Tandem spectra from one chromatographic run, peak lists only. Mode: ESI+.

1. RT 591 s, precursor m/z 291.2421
TALL (> 33 %) | 206.0360,273.2497,274.1884
MEDIUM (8–33 %) | 151.1762,154.9509,159.0536,165.0602,170.0357,177.0361,179.1619,180.9884,193.2482,208.0938,221.1313,227.2040,229.2723,235.2086,256.0420

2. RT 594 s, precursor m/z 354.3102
TALL (> 33 %) | 103.0224,175.0436,337.2377
MEDIUM (8–33 %) | 266.9884,336.3076
SHORT (≤ 8 %) | 194.0749,211.1289,284.9489,309.1631

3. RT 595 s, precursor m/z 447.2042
TALL (> 33 %) | 353.1869,447.2047
MEDIUM (8–33 %) | 165.0307,391.1424
SHORT (≤ 8 %) | 123.0801,161.0722,170.1172,241.0618,297.1244,315.2309,318.2418,332.2575,335.0800,395.2937,412.3204,413.3038,430.3303

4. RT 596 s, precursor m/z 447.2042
TALL (> 33 %) | 353.2054,391.1395,430.3408
MEDIUM (8–33 %) | 413.3343,429.1968
SHORT (≤ 8 %) | 141.0533,289.2133,297.1586,318.3200,335.0733,349.3404,391.7416,395.3156,412.3838,431.0628

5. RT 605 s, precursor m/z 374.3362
TALL (> 33 %) | 166.9026,255.2885,276.1740,293.2220,329.2997,336.3014,356.2810,357.2114
MEDIUM (8–33 %) | 156.0550,188.0641,219.0593,227.1616,275.2097,292.0346,294.3059,311.0735,316.2741,339.2734

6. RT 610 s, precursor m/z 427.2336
TALL (> 33 %) | 269.1219
MEDIUM (8–33 %) | 128.9511,287.2177,409.3741
SHORT (≤ 8 %) | 111.1401,315.3085,381.3101,410.3714

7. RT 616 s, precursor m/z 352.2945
TALL (> 33 %) | 152.1584,166.1017,210.0807,265.0266,292.2168,295.8965,334.2924,335.3361
MEDIUM (8–33 %) | 96.9240,123.1496,164.9355,179.1656,208.0410,224.1148,252.2266,276.2498,289.1254,306.6941

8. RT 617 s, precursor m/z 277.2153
TALL (> 33 %) | 259.2828
MEDIUM (8–33 %) | 121.1219,135.0121,151.1940,175.0999,193.1146,203.1135,213.0934,221.1789,231.2404,249.0853,260.1318
SHORT (≤ 8 %) | 79.1075,106.9677,165.2105,205.0446,241.2825,243.2322

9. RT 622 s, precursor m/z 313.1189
TALL (> 33 %) | 256.9986,295.2337
MEDIUM (8–33 %) | 175.0295,183.0806,204.9785,239.1762,253.1836,296.3161
SHORT (≤ 8 %) | 129.0143,141.1003,149.0074,197.1478,231.1134,240.9892,267.2961,277.2211,278.2283,285.2249

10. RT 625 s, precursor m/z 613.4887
TALL (> 33 %) | 355.0740,356.1254,357.0847,358.0495,527.2349,595.4335,596.2252
MEDIUM (8–33 %) | 318.3280,348.1316,509.3521,528.3128,553.3757,568.5681,577.5961,580.2144,607.1420
SHORT (≤ 8 %) | 493.8257,551.5309

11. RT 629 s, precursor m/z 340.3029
TALL (> 33 %) | 240.1328,322.2107,338.2057
MEDIUM (8–33 %) | 206.1145,228.1333,316.2249
SHORT (≤ 8 %) | 128.9535,169.0950,194.1148,216.0957,228.0964,246.1451,300.2274,340.3052

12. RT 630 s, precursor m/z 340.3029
TALL (> 33 %) | 322.2759
MEDIUM (8–33 %) | 228.1703,240.2561,338.3155
SHORT (≤ 8 %) | 211.0891,215.9349,219.1184,278.2728,311.1823,312.1419,316.3470

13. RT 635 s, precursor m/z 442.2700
TALL (> 33 %) | 284.3416,337.1509,357.3069,397.2667,424.3360,425.3804
MEDIUM (8–33 %) | 128.9593,175.2059,227.0959,277.2524,318.2798,334.2649,361.4164,366.3563,379.3059,384.3122,406.4932,407.1827

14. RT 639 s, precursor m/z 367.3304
TALL (> 33 %) | 294.1945
MEDIUM (8–33 %) | 225.2004,349.3595
SHORT (≤ 8 %) | 175.1356,295.0964,307.2812,309.1406,321.2554,322.3550,331.2910,350.3068

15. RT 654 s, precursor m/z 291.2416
TALL (> 33 %) | 274.1504
MEDIUM (8–33 %) | 273.1526
SHORT (≤ 8 %) | 139.9292,159.0730,165.1499,178.9373,189.1071,193.1841,206.0599,208.1317,209.2565,221.1657,245.1680,246.1981,249.2466,256.2723,263.2893,274.8018

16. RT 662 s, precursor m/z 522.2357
TALL (> 33 %) | 449.1650,504.7089,505.4100
MEDIUM (8–33 %) | 466.1634,503.7682
SHORT (≤ 8 %) | 201.1420,295.3042,318.2426,462.1407,464.3918,477.4066,478.3426,487.4162,490.3792,513.9821

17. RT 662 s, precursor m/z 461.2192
TALL (> 33 %) | 353.1864,461.2203
MEDIUM (8–33 %) | 165.0306,405.1575
SHORT (≤ 8 %) | 109.0410,128.9532,164.9211,241.0614,297.1241,427.3152

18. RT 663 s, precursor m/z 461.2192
TALL (> 33 %) | 353.1944,405.1576
MEDIUM (8–33 %) | 443.2873,444.3632
SHORT (≤ 8 %) | 164.8868,289.2911,291.1466,303.3213,318.2714,349.2696,387.3654,401.2657,406.1866,416.3208,417.2304,426.3872,429.3593,442.4207

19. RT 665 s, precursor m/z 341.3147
TALL (> 33 %) | 279.2273
MEDIUM (8–33 %) | 278.2810,324.3691,325.3011
SHORT (≤ 8 %) | 270.2218,294.3069,295.2352,296.9234

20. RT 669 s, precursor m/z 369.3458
TALL (> 33 %) | 280.2325,313.0173,324.3009,327.0869,351.2605
MEDIUM (8–33 %) | 177.1425,227.0265,278.2904,281.1772,283.1420,311.2780,323.2864,333.3533,352.1693
SHORT (≤ 8 %) | 243.1169,277.2603,296.3047,339.2525

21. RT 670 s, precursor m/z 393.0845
TALL (> 33 %) | 336.9618
MEDIUM (8–33 %) | 223.0354,375.2496
SHORT (≤ 8 %) | 263.0389,333.2447,361.2205,376.2802

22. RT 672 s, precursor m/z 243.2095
TALL (> 33 %) | 145.1488,159.0900,161.1205,173.0982,187.1307,201.1052,215.2210
MEDIUM (8–33 %) | 119.1187,121.0529,131.0616,133.0961,135.1298,147.0700,149.1234,175.2019
SHORT (≤ 8 %) | 95.0731,109.1436,123.1606

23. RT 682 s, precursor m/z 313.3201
TALL (> 33 %) | 142.1084,172.1264
SHORT (≤ 8 %) | 130.1520,295.1455

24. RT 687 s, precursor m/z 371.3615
TALL (> 33 %) | 259.1218,315.0851,355.0096
MEDIUM (8–33 %) | 129.0578,146.9847,172.0919,241.1408,326.2596,353.2911
SHORT (≤ 8 %) | 111.0702,268.3078,280.2655,294.2129,325.1372,328.9481,336.3810,354.2106

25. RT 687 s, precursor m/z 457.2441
TALL (> 33 %) | 156.1376,157.1411
MEDIUM (8–33 %) | 98.0957,233.0833
SHORT (≤ 8 %) | 226.1290,252.8753,252.8894,280.9648,380.9276,395.7711,407.4380,426.3765,451.0410

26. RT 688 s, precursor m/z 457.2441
TALL (> 33 %) | 156.1559,439.3600
MEDIUM (8–33 %) | 157.1442,175.1001,230.1432,239.2256,250.1680,271.2249,316.1474,325.1974,366.0906,393.4292,397.2932,399.2579,411.3784,412.2465,413.1028,440.4376

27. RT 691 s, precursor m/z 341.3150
TALL (> 33 %) | 278.1955
MEDIUM (8–33 %) | 269.1641,323.2788,324.2093
SHORT (≤ 8 %) | 139.1331,142.0854,285.3384,288.1030,293.3239,295.2382,296.2714,306.3255,339.1321

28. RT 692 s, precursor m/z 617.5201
TALL (> 33 %) | 599.4430
MEDIUM (8–33 %) | 279.2873,485.4434,530.4233,554.4816,557.3312,559.5606,564.5111,573.3198,581.3211,585.5514,600.4777
SHORT (≤ 8 %) | 260.1723,278.2577,320.2000,321.9910,446.3927,608.9026

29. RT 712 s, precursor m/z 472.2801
TALL (> 33 %) | 399.3009,409.3494,427.3732,454.3175,455.3755
MEDIUM (8–33 %) | 247.0637,263.2399,290.1974,295.2208,321.2909,352.3331,378.1314,387.2815,396.4680,400.0280,412.2803,417.3062,437.4340

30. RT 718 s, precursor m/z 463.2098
TALL (> 33 %) | 128.9531
MEDIUM (8–33 %) | 164.9203,197.8528,199.2355,227.8802,235.7530,411.9816,428.3513,446.3575
SHORT (≤ 8 %) | 108.8796,113.9596,167.2103,212.2691

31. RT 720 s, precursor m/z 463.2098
TALL (> 33 %) | 445.4282,446.2709
MEDIUM (8–33 %) | 196.9803,365.2651,378.1560,400.3666,407.2686,418.3334,419.2185,427.2651,428.3763,431.4309,454.4120
SHORT (≤ 8 %) | 164.8947,319.2295,345.0265,375.3769,382.0041

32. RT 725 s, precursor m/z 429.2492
TALL (> 33 %) | 98.9839,208.9522
MEDIUM (8–33 %) | 149.0443,318.9207,341.0165,359.0272
SHORT (≤ 8 %) | 167.0549

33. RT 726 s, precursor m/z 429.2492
TALL (> 33 %) | 318.8741
MEDIUM (8–33 %) | 208.9114,340.9712
SHORT (≤ 8 %) | 289.1744,319.9506,383.3079,384.1495,411.2275,412.2964

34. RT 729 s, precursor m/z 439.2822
TALL (> 33 %) | 421.2580,439.2796
MEDIUM (8–33 %) | 231.0987,393.2262,411.3856
SHORT (≤ 8 %) | 233.1651,245.0615,324.9519,333.1651,334.1436,351.2124,352.2742,365.2602,394.2476,403.2866,422.2068

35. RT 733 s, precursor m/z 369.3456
TALL (> 33 %) | 327.0769
MEDIUM (8–33 %) | 181.0254,369.3488
SHORT (≤ 8 %) | 92.9919,106.8606,114.9018,120.1402,124.8711,128.9525,147.1171,164.9283,184.8954,298.2774,313.1199

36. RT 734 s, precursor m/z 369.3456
TALL (> 33 %) | 296.2414
MEDIUM (8–33 %) | 313.1258,324.2197,327.0504,351.2699
SHORT (≤ 8 %) | 180.9272,198.2287,257.1591,259.3000,281.1550,305.2522,306.1364,309.2162,311.1240,328.1090,352.2273

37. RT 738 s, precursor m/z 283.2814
TALL (> 33 %) | 248.1639,265.2922,266.2527
MEDIUM (8–33 %) | 147.0317,149.1158,163.1756,171.1861,177.1159,195.1586,199.0166,226.1479
SHORT (≤ 8 %) | 109.0784,155.1608,170.1197,211.0852,229.0492,246.9252,252.0806

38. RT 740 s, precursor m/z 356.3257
TALL (> 33 %) | 311.2804,338.1667,339.3249
MEDIUM (8–33 %) | 292.2201,296.3028,297.2890,312.1321,318.2043,324.2431
SHORT (≤ 8 %) | 103.1093,238.1397,267.9412,271.0981,300.2654,310.6711,320.3212,321.1258,329.3489

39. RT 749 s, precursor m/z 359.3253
TALL (> 33 %) | 128.1152,170.1821,279.1891,280.2264,296.2122,314.2046
MEDIUM (8–33 %) | 142.1528,149.0583,153.1566,156.1427,168.1099,169.0856,184.1611,186.1232,261.2675,278.2957,341.2574
SHORT (≤ 8 %) | 188.1840

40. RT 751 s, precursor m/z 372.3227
TALL (> 33 %) | 313.2062,327.2083,356.0973
MEDIUM (8–33 %) | 84.9467,147.0818,211.1884,242.0782,259.2680,260.2201,269.2744,354.2749
SHORT (≤ 8 %) | 128.9660,241.1746,268.3370,309.2749,314.2643,315.8868,336.2526

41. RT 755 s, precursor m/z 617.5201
TALL (> 33 %) | 320.1831,581.4795,599.4570
MEDIUM (8–33 %) | 600.4734
SHORT (≤ 8 %) | 194.1467,270.9977,275.3325,369.2356,445.9777,494.6926,499.2758,517.8511,519.5236,533.1173,558.2055,559.3594,573.4310,615.6071

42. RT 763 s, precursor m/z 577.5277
TALL (> 33 %) | 467.2166,559.6229,560.4393
MEDIUM (8–33 %) | 218.0028,247.2134,265.2591,266.2144,280.2003,297.2320,298.2271,321.1198,517.2079,519.2441,531.3687,558.9338,561.2808,568.8297
SHORT (≤ 8 %) | 533.2352

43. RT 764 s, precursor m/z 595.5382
TALL (> 33 %) | 396.2249,415.2572,494.2256,576.7217,577.5618,578.3158
MEDIUM (8–33 %) | 184.0596,194.1069,258.0618,298.1192,320.1275,445.2519,455.3314,493.3302,537.3627,560.1791,563.3918,586.4988

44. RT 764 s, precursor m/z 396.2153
TALL (> 33 %) | 193.0642,277.0851,318.2094,336.2202,378.2306
SHORT (≤ 8 %) | 98.9753,101.0594,133.0278,147.0799,233.0588,249.0898,259.0759

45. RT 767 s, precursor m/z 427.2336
TALL (> 33 %) | 269.1613
MEDIUM (8–33 %) | 129.0014,287.2150,342.2084
SHORT (≤ 8 %) | 111.0055,382.3966,409.2931

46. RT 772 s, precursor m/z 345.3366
TALL (> 33 %) | 282.1420,313.3090,327.2246
MEDIUM (8–33 %) | 170.8738,215.1767,245.2749,246.2051,256.2069,298.2201,300.1436,301.0266,303.2646,304.3665,328.2910
SHORT (≤ 8 %) | 135.0991,163.1288,272.3205,310.2132

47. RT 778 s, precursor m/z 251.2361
TALL (> 33 %) | 95.0854,135.1165,153.1271,169.1584
MEDIUM (8–33 %) | 93.0698,97.0646,97.1010,107.0854,109.1010,121.1009,123.1166,149.1320,153.0698,181.1581,233.0357,233.1905,233.2260,241.9869

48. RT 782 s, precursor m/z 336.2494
TALL (> 33 %) | 220.1302
MEDIUM (8–33 %) | 206.1145,336.2500
SHORT (≤ 8 %) | 94.0262,136.0729,165.1120,194.1145,318.2335

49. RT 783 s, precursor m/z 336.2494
TALL (> 33 %) | 220.0863,318.2965
MEDIUM (8–33 %) | 165.1494,195.0943,206.1337,208.2253,319.1229
SHORT (≤ 8 %) | 164.0964,178.0790,194.0260,235.0161

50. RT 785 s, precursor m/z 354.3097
TALL (> 33 %) | 175.1627,267.0402,296.3064,336.3695,337.2430
MEDIUM (8–33 %) | 103.1146,172.1499,179.0812,183.1700,281.3036,310.1764,318.2664,319.2532,320.3153
SHORT (≤ 8 %) | 174.0340,270.2301,335.3549,338.1165

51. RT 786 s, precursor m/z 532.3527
TALL (> 33 %) | 375.1712,431.2339
MEDIUM (8–33 %) | 487.2963
SHORT (≤ 8 %) | 319.1086,532.3541

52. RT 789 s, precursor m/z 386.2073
TALL (> 33 %) | 313.1585,369.0936
SHORT (≤ 8 %) | 341.2363,344.3948

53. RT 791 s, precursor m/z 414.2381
TALL (> 33 %) | 336.1477,352.1404,354.2050,369.1376,396.2107
MEDIUM (8–33 %) | 269.9299,284.1693,289.2301,313.2398,358.3470,397.2786,412.3887
SHORT (≤ 8 %) | 283.1562,298.2804,314.3889,344.2298,351.3527,378.3972

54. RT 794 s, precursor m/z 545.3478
TALL (> 33 %) | 447.3227,481.3143,482.3119,527.3137,528.2906
MEDIUM (8–33 %) | 266.2355,267.1737,329.1841,340.1592,385.4666,421.4461,483.3745,486.4585,487.3346,499.3622,500.5238,501.5486,536.1071

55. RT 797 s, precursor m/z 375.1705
TALL (> 33 %) | 263.0462,319.1088,375.1712

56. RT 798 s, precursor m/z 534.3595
TALL (> 33 %) | 376.1743,377.1776,432.2366,433.2401,489.3027
MEDIUM (8–33 %) | 375.1704
SHORT (≤ 8 %) | 320.1093,350.0120,431.2335,488.2992

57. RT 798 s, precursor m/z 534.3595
TALL (> 33 %) | 489.3199
MEDIUM (8–33 %) | 432.2501,433.2337,488.3867

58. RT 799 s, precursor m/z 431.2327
TALL (> 33 %) | 320.8492,375.1261
MEDIUM (8–33 %) | 318.8718
SHORT (≤ 8 %) | 208.9434

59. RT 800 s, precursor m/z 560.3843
TALL (> 33 %) | 515.4672,516.3230,543.2556,552.0209
MEDIUM (8–33 %) | 266.0602,282.2401,284.0940,356.3526,360.2837,404.2869,445.5182,463.6667,476.2921,498.2359,503.2623,516.9869,529.4852,544.4153

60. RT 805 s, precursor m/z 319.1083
TALL (> 33 %) | 263.0068

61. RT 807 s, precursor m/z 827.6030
TALL (> 33 %) | 341.3438,532.2833,809.6256
MEDIUM (8–33 %) | 531.4398,590.4850,611.6218,621.4743,642.6998,663.0966,737.4033,740.4850,768.6719,769.7155,784.1459,791.4656,798.7100,800.8901,810.6953

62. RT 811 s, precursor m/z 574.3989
TALL (> 33 %) | 487.2483,529.3853,556.4285
MEDIUM (8–33 %) | 335.3960,389.3333,493.3253,516.4097,534.2677,539.6351,557.4283
SHORT (≤ 8 %) | 356.2479,403.4792,419.3599,431.2839,433.3504,467.1878,506.4322,555.3713

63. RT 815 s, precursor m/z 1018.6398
TALL (> 33 %) | 531.3109,532.2813
MEDIUM (8–33 %) | 928.5570,933.6743,1001.8536,1002.5837
SHORT (≤ 8 %) | 626.3772,754.8196,855.7484,860.2367,947.4680,956.8080,960.6991,964.3777,973.6486,997.3336,1000.5865,1010.1392

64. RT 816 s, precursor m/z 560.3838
TALL (> 33 %) | 487.3895,515.3614,542.4479
MEDIUM (8–33 %) | 403.3783,478.2180,497.4388,524.7693,541.7440,543.4133
SHORT (≤ 8 %) | 209.1805,214.0276,225.0199,396.3753,431.2741,444.3846,445.7979,475.5540,525.4215

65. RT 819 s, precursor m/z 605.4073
TALL (> 33 %) | 605.4135
MEDIUM (8–33 %) | 265.2258,547.3149,587.5794
SHORT (≤ 8 %) | 209.1425,247.1625,267.2503,323.3581,430.3882,487.3640,530.3253,545.3851,546.3849,557.4067,559.4719,562.3940,570.0500,588.3965

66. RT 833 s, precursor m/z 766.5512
TALL (> 33 %) | 487.2701
MEDIUM (8–33 %) | 431.2187,749.5214
SHORT (≤ 8 %) | 280.2070,375.1458,488.0378

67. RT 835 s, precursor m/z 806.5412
TALL (> 33 %) | 320.2412,719.4735,788.5858
MEDIUM (8–33 %) | 184.1128,509.2728,542.6123,603.5304,624.6853,663.7513,665.4202,668.5342,701.6387,708.6199,721.2473,736.1249,762.3835,789.4735,790.2570

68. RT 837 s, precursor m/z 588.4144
TALL (> 33 %) | 531.2654,543.3298,570.4625,571.3887
MEDIUM (8–33 %) | 290.2419,403.3264,408.2071,441.3185,487.5160,489.3669,491.5150,498.4766,501.3823,525.3647,528.4374,532.3642,546.1492,569.4874

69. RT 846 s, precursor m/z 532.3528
TALL (> 33 %) | 375.1711,376.1742,432.2368,488.2996
MEDIUM (8–33 %) | 431.2329
SHORT (≤ 8 %) | 319.1075,320.1118,487.2991

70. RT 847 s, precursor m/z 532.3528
TALL (> 33 %) | 488.3034
MEDIUM (8–33 %) | 432.2444,487.3074
SHORT (≤ 8 %) | 431.2727

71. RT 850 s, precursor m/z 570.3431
TALL (> 33 %) | 184.0728
MEDIUM (8–33 %) | 185.0765,186.0772
SHORT (≤ 8 %) | 104.1067,106.0497,124.9996,227.1999

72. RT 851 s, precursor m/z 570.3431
TALL (> 33 %) | 183.9659,551.3345,552.3500
MEDIUM (8–33 %) | 184.9773,186.0383,385.3323
SHORT (≤ 8 %) | 386.4255,525.3706,531.3372,550.4006,553.2993,570.3500

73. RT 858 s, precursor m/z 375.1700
TALL (> 33 %) | 263.0462,319.1087,375.1711

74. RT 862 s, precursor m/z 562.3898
TALL (> 33 %) | 362.0866,388.3166,418.0952,473.5502,475.2162,477.2253,502.3409,516.5110,518.2847,544.3875,545.4197,554.0836
MEDIUM (8–33 %) | 446.3456,464.3169,474.1934,478.3979,498.3052,504.3750

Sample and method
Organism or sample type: Mus musculus
Mass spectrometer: LTQ Orbitrap Velos
Study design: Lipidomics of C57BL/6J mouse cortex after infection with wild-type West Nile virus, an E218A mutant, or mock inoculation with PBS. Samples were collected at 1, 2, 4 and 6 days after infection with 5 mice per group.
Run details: strain: C57BL/6J; method: LC-MS/MS lipidomics, positive mode, C18 150 mm; extract: MPLEx chloroform/methanol, lipid phase; material: brain cortex; time: 6 days; treatment: mock (PBS)
Dataset: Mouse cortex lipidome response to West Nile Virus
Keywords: omics, lipidomics, WNV
